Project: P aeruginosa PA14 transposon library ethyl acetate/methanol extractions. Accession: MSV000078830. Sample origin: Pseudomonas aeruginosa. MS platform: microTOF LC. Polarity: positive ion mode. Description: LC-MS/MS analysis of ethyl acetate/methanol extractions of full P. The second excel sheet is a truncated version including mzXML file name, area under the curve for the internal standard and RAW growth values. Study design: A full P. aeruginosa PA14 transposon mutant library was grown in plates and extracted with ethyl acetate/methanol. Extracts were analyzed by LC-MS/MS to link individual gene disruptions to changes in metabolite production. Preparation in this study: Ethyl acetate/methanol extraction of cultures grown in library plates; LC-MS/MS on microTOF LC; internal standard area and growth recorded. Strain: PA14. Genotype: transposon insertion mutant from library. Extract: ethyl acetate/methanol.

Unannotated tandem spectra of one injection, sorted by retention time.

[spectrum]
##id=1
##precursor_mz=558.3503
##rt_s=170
|ProductMz|Height|
|-----|-----|
|74.0642|15|
|86.0997|17|
|153.1028|9|
|183.1479|14|
|195.1284|10|
|211.0854|8|
|213.1184|16|
|215.0769|8|
|229.1378|11|
|263.1399|100|
|264.1411|19|
|292.7921|13|
|303.0563|9|
|320.0885|8|
|350.2097|8|
|360.1931|88|
|361.1912|20|
|416.1570|9|

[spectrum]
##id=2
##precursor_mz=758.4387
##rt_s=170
|ProductMz|Height|
|-----|-----|
|171.1134|12|
|199.1071|19|
|217.1312|19|
|218.1371|13|
|227.1038|19|
|245.1272|20|
|268.1630|22|
|273.1561|6|
|285.7134|5|
|344.1812|100|
|345.1797|11|
|387.2365|5|
|471.2177|8|
|491.2426|6|
|492.2508|7|
|540.4390|6|
|588.2990|40|
|589.3088|6|

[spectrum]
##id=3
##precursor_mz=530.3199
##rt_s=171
|ProductMz|Height|
|-----|-----|
|120.0825|5|
|127.0894|31|
|155.0834|33|
|217.1368|4|
|229.1586|100|
|230.1599|14|
|284.1407|9|
|302.1525|5|

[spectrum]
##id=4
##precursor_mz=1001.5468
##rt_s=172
|ProductMz|Height|
|-----|-----|
|155.0867|21|
|183.1502|27|
|217.1349|29|
|230.1147|88|
|231.1151|22|
|245.1316|22|
|252.1362|43|
|261.1248|29|
|262.1312|22|
|269.1642|16|
|337.2269|87|
|338.2322|16|
|365.2237|100|
|399.2004|17|
|562.2730|16|
|594.3257|75|
|595.3372|22|
|744.4149|20|

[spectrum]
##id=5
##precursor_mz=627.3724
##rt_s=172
|ProductMz|Height|
|-----|-----|
|70.0679|10|
|127.0871|16|
|155.0861|27|
|217.1345|20|
|224.1350|11|
|229.1563|100|
|230.1677|13|
|245.1328|18|
|286.1778|40|
|302.1626|11|
|337.2262|19|
|365.2192|24|
|383.2283|86|
|385.2215|13|
|399.2121|15|
|402.2406|12|
|480.2806|13|
|530.2944|13|

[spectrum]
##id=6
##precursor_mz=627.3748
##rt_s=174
|ProductMz|Height|
|-----|-----|
|127.0880|11|
|147.0748|9|
|152.0634|9|
|155.0852|21|
|217.1320|21|
|227.0641|11|
|229.1537|75|
|244.1333|16|
|245.1162|18|
|261.1204|9|
|270.1513|10|
|286.1756|16|
|337.2262|15|
|365.2174|17|
|383.2297|100|
|502.1995|10|
|530.2777|11|
|552.3430|9|

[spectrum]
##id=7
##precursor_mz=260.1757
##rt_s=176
|ProductMz|Height|
|-----|-----|
|93.0612|40|
|120.0763|37|
|129.0579|24|
|146.0640|29|
|147.0671|39|
|159.0748|60|
|172.0717|51|
|173.0764|24|
|175.0638|100|
|177.0654|34|
|186.0916|32|
|188.0705|59|
|197.0921|40|
|210.9373|40|
|240.1315|24|
|242.1159|30|
|258.1845|85|

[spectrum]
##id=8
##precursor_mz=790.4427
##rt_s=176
|ProductMz|Height|
|-----|-----|
|120.0818|8|
|136.0782|12|
|229.1543|72|
|230.1588|8|
|233.1290|19|
|245.1304|13|
|257.1292|7|
|261.1253|16|
|268.1712|6|
|286.1812|33|
|302.1509|6|
|383.2264|100|
|384.2330|17|
|408.1849|11|
|505.2593|6|
|530.3011|13|
|531.2911|7|
|563.2626|6|

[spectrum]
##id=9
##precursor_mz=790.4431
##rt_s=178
|ProductMz|Height|
|-----|-----|
|136.0784|11|
|155.0830|14|
|218.1389|8|
|229.1562|72|
|230.1574|7|
|233.1302|26|
|240.1690|7|
|245.1310|7|
|261.1244|32|
|286.1761|21|
|287.1825|9|
|383.2314|100|
|384.2374|18|
|390.1806|9|
|408.1980|10|
|409.1994|10|
|505.2525|9|
|530.3027|19|

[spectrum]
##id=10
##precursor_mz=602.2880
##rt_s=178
|ProductMz|Height|
|-----|-----|
|86.1015|13|
|94.0663|9|
|116.0705|10|
|167.0838|12|
|217.1352|100|
|229.1546|22|
|230.0999|9|
|245.1317|54|
|246.1271|17|
|249.1691|16|
|257.1093|13|
|263.1468|14|
|293.0108|10|
|297.1386|11|
|340.1398|30|
|397.2073|10|
|400.6956|9|
|561.7314|9|

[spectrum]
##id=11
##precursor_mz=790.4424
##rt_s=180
|ProductMz|Height|
|-----|-----|
|120.0836|10|
|136.0753|9|
|155.0830|24|
|217.1366|9|
|229.1555|65|
|230.1617|8|
|233.1287|19|
|245.1350|9|
|252.1371|6|
|261.1278|27|
|286.1790|39|
|287.1811|6|
|383.2296|100|
|384.2349|19|
|390.1815|9|
|408.1925|8|
|505.2534|8|
|530.2988|19|

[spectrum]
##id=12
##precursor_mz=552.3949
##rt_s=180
|ProductMz|Height|
|-----|-----|
|86.0956|7|
|183.1511|21|
|184.1504|9|
|185.0917|5|
|197.1283|7|
|207.0952|5|
|211.1460|38|
|213.1561|6|
|229.1548|100|
|230.1540|15|
|247.1609|4|
|274.0384|5|
|306.2194|5|
|324.2378|14|
|366.0229|4|
|439.3083|4|

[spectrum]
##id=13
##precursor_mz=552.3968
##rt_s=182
|ProductMz|Height|
|-----|-----|
|183.1508|32|
|184.1488|9|
|211.1465|30|
|229.1551|100|
|230.1583|7|
|324.2271|8|

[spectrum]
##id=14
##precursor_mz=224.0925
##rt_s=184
|ProductMz|Height|
|-----|-----|
|152.0509|10|
|179.0619|100|
|180.0649|17|
|181.0766|10|
|197.0749|5|
|207.0580|43|
|208.0594|6|

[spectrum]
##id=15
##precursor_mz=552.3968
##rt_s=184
|ProductMz|Height|
|-----|-----|
|173.0849|4|
|183.1498|20|
|211.1451|31|
|229.1570|100|
|230.1730|5|
|324.2391|5|

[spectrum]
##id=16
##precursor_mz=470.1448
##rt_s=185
|ProductMz|Height|
|-----|-----|
|185.0844|7|
|202.1078|6|
|211.0948|11|
|212.0961|8|
|213.1227|9|
|215.1331|7|
|221.1769|7|
|225.0422|8|
|237.0353|8|
|245.1704|7|
|246.0635|100|
|247.0499|95|
|248.0632|11|
|265.0595|9|
|326.2187|7|
|340.1444|9|
|343.0306|7|
|428.3058|7|

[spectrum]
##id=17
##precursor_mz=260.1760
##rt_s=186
|ProductMz|Height|
|-----|-----|
|70.0715|17|
|74.9884|24|
|119.0615|24|
|141.9869|20|
|146.0638|42|
|147.0669|35|
|159.0725|74|
|175.0652|100|
|176.0686|41|
|186.0652|15|
|188.0709|81|
|217.0816|17|
|242.1503|24|
|246.1289|16|
|258.1880|21|

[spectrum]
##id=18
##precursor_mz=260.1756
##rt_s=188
|ProductMz|Height|
|-----|-----|
|146.0563|33|
|147.0637|17|
|148.0737|14|
|158.0555|19|
|159.0684|50|
|162.0598|29|
|164.9564|12|
|175.0625|100|
|176.0745|18|
|184.0767|19|
|186.0522|20|
|187.0888|14|
|188.0785|15|
|200.0651|12|
|201.1574|14|
|242.1556|16|
|243.1584|10|
|253.1282|12|

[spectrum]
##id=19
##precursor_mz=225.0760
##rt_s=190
|ProductMz|Height|
|-----|-----|
|153.0476|9|
|170.0619|6|
|179.0622|100|
|180.0643|19|
|197.0776|6|
|207.0564|40|

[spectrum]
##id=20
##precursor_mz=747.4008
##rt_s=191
|ProductMz|Height|
|-----|-----|
|116.0721|18|
|226.0762|11|
|229.1533|27|
|233.1317|100|
|234.1396|22|
|261.1257|62|
|288.1321|13|
|318.0622|11|
|376.1830|30|
|377.1911|15|
|392.2427|11|
|459.2514|11|
|469.2458|25|
|471.2535|15|
|489.2537|11|
|524.1754|13|
|546.2786|11|
|707.3405|13|

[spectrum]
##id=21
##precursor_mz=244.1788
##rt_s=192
|ProductMz|Height|
|-----|-----|
|109.0537|12|
|120.0539|11|
|154.0743|16|
|159.0685|100|
|160.0651|17|
|168.0735|12|
|172.0763|25|
|176.0745|10|
|184.0798|12|
|185.0930|12|
|186.0568|13|
|187.0579|10|
|242.1500|10|

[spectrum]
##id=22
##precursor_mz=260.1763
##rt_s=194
|ProductMz|Height|
|-----|-----|
|130.0658|13|
|147.0706|39|
|149.0675|13|
|159.0694|69|
|160.0692|19|
|162.0625|9|
|170.0346|12|
|173.0842|13|
|174.0835|11|
|175.0640|100|
|176.0685|25|
|186.0612|18|
|188.0654|15|
|200.1111|14|
|207.0572|14|
|214.1143|11|
|233.0182|17|
|258.1998|16|

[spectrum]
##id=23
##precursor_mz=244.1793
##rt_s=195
|ProductMz|Height|
|-----|-----|
|158.0519|16|
|159.0720|100|
|162.0625|13|
|172.0769|60|
|184.0791|52|
|194.0251|12|
|196.0725|22|
|198.0858|24|

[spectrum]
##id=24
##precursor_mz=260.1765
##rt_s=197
|ProductMz|Height|
|-----|-----|
|146.0596|20|
|147.0664|21|
|158.0548|7|
|159.0700|24|
|160.0768|8|
|172.0831|7|
|174.0834|7|
|175.0622|100|
|176.0618|19|
|184.0585|11|
|186.0939|12|
|187.0571|10|
|188.0698|18|
|189.0762|5|
|203.0957|6|
|204.9621|9|
|242.1644|5|
|258.1863|11|

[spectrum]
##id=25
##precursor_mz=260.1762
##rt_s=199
|ProductMz|Height|
|-----|-----|
|103.0614|9|
|146.0637|18|
|147.0669|27|
|148.0657|8|
|158.0576|13|
|159.0715|32|
|160.0729|21|
|162.0547|16|
|163.0589|6|
|172.0773|14|
|175.0632|100|
|176.0674|11|
|186.0889|14|
|188.0733|13|
|189.0737|9|
|200.1055|9|
|202.0893|8|
|258.1842|14|

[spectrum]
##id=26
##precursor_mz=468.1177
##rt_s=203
|ProductMz|Height|
|-----|-----|
|207.0565|9|
|244.1732|10|
|247.0501|100|
|248.0497|7|
|253.0469|18|
|255.0453|5|
|265.0595|6|

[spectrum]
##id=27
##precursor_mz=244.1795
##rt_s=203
|ProductMz|Height|
|-----|-----|
|130.0591|16|
|147.0595|9|
|158.0476|9|
|159.0714|100|
|160.0776|19|
|161.0748|13|
|168.0819|10|
|172.0801|31|
|182.0791|9|
|184.0815|12|
|186.0649|9|
|198.0915|13|
|212.0961|10|
|224.1061|8|
|234.1200|11|
|242.1406|13|

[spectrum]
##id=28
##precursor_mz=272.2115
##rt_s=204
|ProductMz|Height|
|-----|-----|
|117.0560|10|
|123.1181|8|
|124.1315|12|
|159.0725|100|
|168.1106|7|
|172.0787|33|
|174.0506|14|
|175.0681|10|
|179.0643|10|
|184.0746|51|
|185.0799|20|
|186.0895|10|
|200.1102|18|
|256.1083|8|
|261.9555|8|
|270.1868|67|

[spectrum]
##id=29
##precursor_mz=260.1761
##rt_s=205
|ProductMz|Height|
|-----|-----|
|115.0578|7|
|118.0787|8|
|146.0636|30|
|147.0710|28|
|159.0680|79|
|160.0729|27|
|162.0526|22|
|172.0751|13|
|173.9579|9|
|175.0656|100|
|176.0710|32|
|183.0693|12|
|185.0928|7|
|186.0868|25|
|188.0751|23|
|198.0864|6|
|202.0894|7|
|258.1858|8|

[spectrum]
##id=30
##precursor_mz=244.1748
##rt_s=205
|ProductMz|Height|
|-----|-----|
|98.0575|17|
|118.0579|15|
|130.0662|13|
|142.0401|17|
|146.0639|19|
|152.1655|23|
|158.0634|19|
|159.0698|100|
|160.0762|30|
|172.0759|61|
|174.0924|13|
|175.0724|15|
|176.0574|14|
|184.0766|40|
|186.1001|15|
|198.0902|18|
|212.1144|22|
|242.1622|14|

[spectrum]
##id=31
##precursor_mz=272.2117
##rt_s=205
|ProductMz|Height|
|-----|-----|
|130.0662|19|
|146.0639|15|
|159.0694|100|
|162.0630|13|
|168.0757|13|
|170.0957|18|
|172.0769|36|
|174.0840|12|
|179.0555|14|
|184.0743|85|
|185.0831|30|
|186.0943|72|
|187.0936|24|
|202.1075|18|
|214.9552|13|
|225.0610|13|
|255.0482|13|
|270.1895|82|

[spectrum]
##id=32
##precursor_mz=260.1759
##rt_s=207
|ProductMz|Height|
|-----|-----|
|118.0647|7|
|129.0577|9|
|144.0908|7|
|146.0597|24|
|147.0699|14|
|148.0689|12|
|158.0552|9|
|159.0678|21|
|160.0764|7|
|172.0822|14|
|174.0586|11|
|175.0649|100|
|176.0672|21|
|184.0709|9|
|186.0906|21|
|188.0724|57|
|242.1552|10|
|258.1789|8|

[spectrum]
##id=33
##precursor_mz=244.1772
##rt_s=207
|ProductMz|Height|
|-----|-----|
|120.0467|10|
|159.0696|100|
|160.0694|18|
|172.0748|72|
|173.0880|13|
|174.0839|13|
|175.0608|11|
|184.0751|30|
|185.0753|17|
|186.0478|9|
|200.1278|13|
|212.1050|16|
|242.1572|29|

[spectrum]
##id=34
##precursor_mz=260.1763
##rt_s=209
|ProductMz|Height|
|-----|-----|
|119.0780|10|
|146.0680|7|
|147.0694|59|
|158.0633|7|
|159.0692|27|
|160.0730|15|
|161.0421|8|
|162.0548|10|
|172.0783|17|
|175.0643|100|
|176.0651|16|
|177.0709|10|
|186.0562|13|
|188.0674|22|
|189.0769|12|
|202.0930|12|
|229.0660|7|
|258.1744|16|

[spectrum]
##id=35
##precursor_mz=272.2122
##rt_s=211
|ProductMz|Height|
|-----|-----|
|155.0725|6|
|158.0552|5|
|159.0719|100|
|160.0710|22|
|168.0815|28|
|172.0741|59|
|173.0771|10|
|175.0692|9|
|184.0789|67|
|185.0821|38|
|186.0865|12|
|189.9806|5|
|198.0918|11|
|208.0218|9|
|228.1215|5|
|238.1351|5|
|253.9498|5|
|270.1855|51|

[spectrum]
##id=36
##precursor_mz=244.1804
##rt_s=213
|ProductMz|Height|
|-----|-----|
|105.0705|4|
|158.0602|4|
|159.0680|100|
|160.0734|20|
|162.0548|4|
|172.0781|34|
|173.0818|9|
|184.0793|12|
|185.0754|4|
|186.0886|12|
|242.1598|8|

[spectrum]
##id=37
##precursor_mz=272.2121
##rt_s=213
|ProductMz|Height|
|-----|-----|
|130.0661|8|
|154.0741|8|
|158.0553|15|
|159.0699|100|
|160.0684|11|
|162.0548|8|
|168.0856|15|
|169.0830|6|
|170.0585|7|
|172.0767|70|
|173.0826|34|
|174.0922|7|
|184.0772|82|
|185.0849|34|
|186.0922|20|
|198.0887|24|
|199.1013|6|
|270.1867|99|

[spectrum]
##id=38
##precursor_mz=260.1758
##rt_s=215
|ProductMz|Height|
|-----|-----|
|130.0621|8|
|133.0488|7|
|146.0638|17|
|147.0715|18|
|159.0703|21|
|162.0584|7|
|170.0707|5|
|172.0759|7|
|173.0846|6|
|174.0587|12|
|175.0650|100|
|176.0691|10|
|183.0692|6|
|186.0811|6|
|188.0717|19|
|198.0933|5|
|202.0828|6|
|258.1741|9|

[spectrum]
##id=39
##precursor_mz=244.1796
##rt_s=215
|ProductMz|Height|
|-----|-----|
|120.0511|5|
|130.0629|5|
|146.0638|9|
|158.0579|5|
|159.0695|100|
|160.0717|14|
|172.0750|34|
|174.0557|5|
|175.0608|6|
|184.0791|14|
|185.0803|5|
|242.1581|9|

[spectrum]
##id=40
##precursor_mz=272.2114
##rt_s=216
|ProductMz|Height|
|-----|-----|
|105.0705|5|
|130.0661|6|
|158.0633|7|
|159.0673|100|
|168.0780|5|
|172.0782|53|
|173.0788|9|
|184.0777|19|
|185.0826|11|
|186.0918|5|
|198.0916|10|
|201.1120|7|
|270.1842|65|

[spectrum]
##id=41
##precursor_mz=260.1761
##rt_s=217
|ProductMz|Height|
|-----|-----|
|146.0625|10|
|147.0673|21|
|148.0731|8|
|159.0687|32|
|162.0549|10|
|163.0543|4|
|172.0757|9|
|173.0808|4|
|175.0635|100|
|176.0659|17|
|186.0843|20|
|188.0700|15|
|189.0831|5|
|202.0822|7|
|258.1775|7|

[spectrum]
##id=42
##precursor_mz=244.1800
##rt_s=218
|ProductMz|Height|
|-----|-----|
|146.0569|18|
|147.0685|9|
|158.0614|10|
|159.0701|100|
|160.0747|8|
|172.0761|42|
|173.0824|6|
|184.0774|14|
|185.0813|6|
|186.0898|6|
|242.1531|8|

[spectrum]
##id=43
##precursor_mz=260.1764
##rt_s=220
|ProductMz|Height|
|-----|-----|
|130.0706|6|
|146.0630|16|
|147.0690|20|
|158.0633|8|
|159.0694|33|
|162.0618|5|
|172.0770|18|
|173.0810|4|
|175.0633|100|
|176.0687|20|
|184.0831|6|
|186.0910|15|
|187.0729|7|
|188.0757|21|
|189.0782|6|
|198.0921|9|
|258.1794|11|

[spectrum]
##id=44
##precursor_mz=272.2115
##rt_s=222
|ProductMz|Height|
|-----|-----|
|130.0741|6|
|150.8086|6|
|159.0710|81|
|160.0750|18|
|161.0667|5|
|168.0872|8|
|169.0833|12|
|172.0777|100|
|173.0824|12|
|175.0645|9|
|176.0746|5|
|184.0762|43|
|185.0853|45|
|186.0902|13|
|187.0879|5|
|198.0933|6|
|200.1193|7|
|270.1865|96|

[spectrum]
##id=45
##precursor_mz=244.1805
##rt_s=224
|ProductMz|Height|
|-----|-----|
|130.0664|8|
|158.0618|5|
|159.0690|100|
|160.0730|20|
|172.0763|34|
|173.0838|8|
|184.0774|17|
|185.0850|14|
|186.0813|6|
|198.0907|4|
|242.1574|14|

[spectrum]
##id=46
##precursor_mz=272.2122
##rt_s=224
|ProductMz|Height|
|-----|-----|
|95.0889|6|
|120.0680|5|
|156.0826|5|
|158.0636|11|
|159.0682|59|
|160.0776|12|
|161.0810|17|
|168.0820|5|
|172.0778|60|
|173.0800|7|
|174.0927|9|
|175.0612|5|
|184.0773|60|
|185.0838|62|
|186.0890|17|
|188.0704|12|
|198.0983|12|
|270.1884|100|

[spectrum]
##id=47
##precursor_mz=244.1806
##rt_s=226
|ProductMz|Height|
|-----|-----|
|130.0684|5|
|146.0660|5|
|158.0616|5|
|159.0699|100|
|160.0734|12|
|172.0776|25|
|173.0810|12|
|174.0849|5|
|175.0700|7|
|184.0789|10|
|185.0831|11|
|186.0845|5|
|242.1550|27|

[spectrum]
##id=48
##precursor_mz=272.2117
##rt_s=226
|ProductMz|Height|
|-----|-----|
|104.0411|4|
|146.0642|7|
|158.0597|9|
|159.0697|100|
|160.0735|13|
|172.0753|48|
|173.0810|17|
|175.0628|6|
|184.0766|34|
|185.0850|38|
|186.0946|11|
|187.0824|4|
|188.0621|4|
|198.0959|8|
|270.1878|87|

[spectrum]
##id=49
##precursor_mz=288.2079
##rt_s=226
|ProductMz|Height|
|-----|-----|
|159.0689|45|
|160.0767|11|
|172.0798|21|
|175.0719|4|
|184.0825|9|
|187.0931|6|
|198.0899|7|
|199.1058|5|
|270.1862|100|
|271.1898|16|
|272.2025|5|

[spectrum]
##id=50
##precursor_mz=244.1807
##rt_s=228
|ProductMz|Height|
|-----|-----|
|120.0495|4|
|159.0703|100|
|160.0749|20|
|172.0777|29|
|173.0820|14|
|175.0618|11|
|184.0750|16|
|185.0834|7|
|186.0818|4|
|198.0909|5|
|242.1592|17|

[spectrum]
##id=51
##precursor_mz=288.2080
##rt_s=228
|ProductMz|Height|
|-----|-----|
|147.0670|4|
|159.0683|22|
|160.0772|8|
|172.0758|8|
|173.0847|4|
|183.0668|5|
|184.0766|6|
|186.0946|6|
|198.0926|7|
|199.0954|5|
|270.1878|100|
|271.1900|12|
|286.1812|7|

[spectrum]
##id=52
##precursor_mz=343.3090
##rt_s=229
|ProductMz|Height|
|-----|-----|
|109.1068|6|
|163.8938|7|
|165.1692|6|
|183.1727|8|
|214.0869|7|
|223.0860|5|
|240.2349|100|
|241.2361|21|
|244.1332|8|
|298.1163|6|
|324.2411|5|
|330.0977|6|

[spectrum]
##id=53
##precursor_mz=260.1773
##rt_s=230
|ProductMz|Height|
|-----|-----|
|130.0663|10|
|146.0602|17|
|147.0706|19|
|158.0615|12|
|159.0710|38|
|160.0719|7|
|162.0564|19|
|172.0751|19|
|175.0645|100|
|176.0687|20|
|183.0713|6|
|184.0763|10|
|186.0896|19|
|188.0719|27|
|189.0823|5|
|198.0966|6|
|202.0876|4|
|258.1561|17|

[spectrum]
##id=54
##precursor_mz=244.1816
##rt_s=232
|ProductMz|Height|
|-----|-----|
|130.0665|4|
|158.0630|7|
|159.0700|100|
|160.0747|22|
|168.0813|5|
|172.0771|44|
|173.0834|9|
|184.0774|26|
|185.0833|15|
|242.1552|20|

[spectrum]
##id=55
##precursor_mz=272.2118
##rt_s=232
|ProductMz|Height|
|-----|-----|
|130.0661|5|
|158.0665|5|
|159.0713|90|
|160.0758|14|
|168.0798|13|
|172.0773|71|
|173.0798|22|
|174.0602|5|
|175.0647|8|
|182.0959|5|
|184.0772|68|
|185.0880|31|
|186.0924|20|
|195.1370|5|
|198.0952|7|
|199.1118|5|
|212.1143|6|
|270.1857|100|

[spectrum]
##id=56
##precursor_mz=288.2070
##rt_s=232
|ProductMz|Height|
|-----|-----|
|146.0612|48|
|159.0665|21|
|160.0810|25|
|162.9810|26|
|170.0659|22|
|172.0798|59|
|175.0673|79|
|176.0827|46|
|184.0743|25|
|185.0840|19|
|186.0916|61|
|187.0664|22|
|189.0768|20|
|198.0889|66|
|202.0984|21|
|213.0994|21|
|214.1055|23|
|286.1855|100|

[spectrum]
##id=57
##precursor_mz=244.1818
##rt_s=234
|ProductMz|Height|
|-----|-----|
|130.0670|5|
|159.0699|100|
|160.0732|17|
|172.0778|46|
|173.0822|7|

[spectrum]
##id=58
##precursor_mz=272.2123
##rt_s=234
|ProductMz|Height|
|-----|-----|
|158.0604|7|
|159.0702|86|
|160.0756|10|
|162.0546|5|
|172.0792|36|
|173.0776|5|
|183.0709|8|
|184.0766|46|
|185.0826|25|
|186.0930|8|
|270.1859|100|

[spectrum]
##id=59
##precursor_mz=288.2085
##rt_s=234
|ProductMz|Height|
|-----|-----|
|107.0724|23|
|147.0633|16|
|159.0690|57|
|172.0676|17|
|175.0607|67|
|176.0682|29|
|181.1080|22|
|184.0758|61|
|185.0839|22|
|186.0643|27|
|188.0759|25|
|189.0679|20|
|200.0736|18|
|206.0407|17|
|212.1048|18|
|226.1233|18|
|270.1994|26|
|286.1786|100|

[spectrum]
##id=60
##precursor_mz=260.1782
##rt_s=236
|ProductMz|Height|
|-----|-----|
|146.0630|19|
|147.0693|23|
|158.0608|4|
|159.0697|27|
|160.0720|4|
|162.0586|7|
|172.0760|7|
|175.0643|100|
|176.0668|21|
|186.0872|14|
|188.0727|21|
|189.0745|4|
|258.1839|9|
